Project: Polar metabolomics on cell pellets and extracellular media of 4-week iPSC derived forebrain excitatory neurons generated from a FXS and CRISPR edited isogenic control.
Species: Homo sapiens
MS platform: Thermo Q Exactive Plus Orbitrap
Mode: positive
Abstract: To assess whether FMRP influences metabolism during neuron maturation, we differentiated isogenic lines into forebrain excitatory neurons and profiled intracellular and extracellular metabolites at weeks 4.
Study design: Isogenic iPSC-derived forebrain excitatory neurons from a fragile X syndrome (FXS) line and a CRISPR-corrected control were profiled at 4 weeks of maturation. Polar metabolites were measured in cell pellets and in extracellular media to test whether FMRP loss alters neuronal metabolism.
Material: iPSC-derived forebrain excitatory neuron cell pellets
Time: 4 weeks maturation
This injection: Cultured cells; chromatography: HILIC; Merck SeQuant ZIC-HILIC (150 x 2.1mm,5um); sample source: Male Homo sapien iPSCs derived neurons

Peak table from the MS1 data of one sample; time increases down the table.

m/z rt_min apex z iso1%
124.112 1.14 3.1e4 - -
200.165 1.14 2.9e4 - -
237.196 1.16 7.9e5 1 15
99.056 1.16 3.5e5 - -
163.098 1.16 2.0e5 - -
175.098 1.16 1.7e5 - -
99.092 1.16 1.4e5 - -
148.087 1.16 1.4e5 - -
179.093 1.16 1.1e5 - -
102.067 1.16 8.7e4 - -
87.100 1.16 4.1e4 - -
353.207 1.16 4.1e4 - -
233.078 1.16 3.6e4 - -
209.103 1.16 3.3e4 - -
254.175 1.16 3.2e4 - -
171.138 1.16 3.1e4 - -
610.183 1.16 2.7e4 - -
154.098 1.19 1.6e5 - -
164.093 1.19 1.0e5 - -
111.075 1.19 3.7e4 - -
93.041 1.19 3.4e4 - -
332.279 1.19 3.2e4 - -
551.632 1.19 2.8e4 - -
72.081 1.21 5.4e5 - -
124.087 1.21 5.1e5 - -
101.071 1.21 2.9e5 - -
85.077 1.21 2.3e5 - -
130.123 1.21 1.6e5 - -
182.190 1.21 1.1e5 - -
146.118 1.21 6.0e4 - -
94.046 1.21 4.0e4 - -
176.082 1.21 3.8e4 - -
147.055 1.21 3.5e4 - -
119.061 1.21 2.9e4 - -
196.133 1.21 2.7e4 - -
112.087 1.23 7.8e5 - -
125.082 1.23 2.5e5 - -
149.082 1.23 1.9e5 - -
134.071 1.23 1.1e5 - -
150.066 1.23 7.0e4 - -
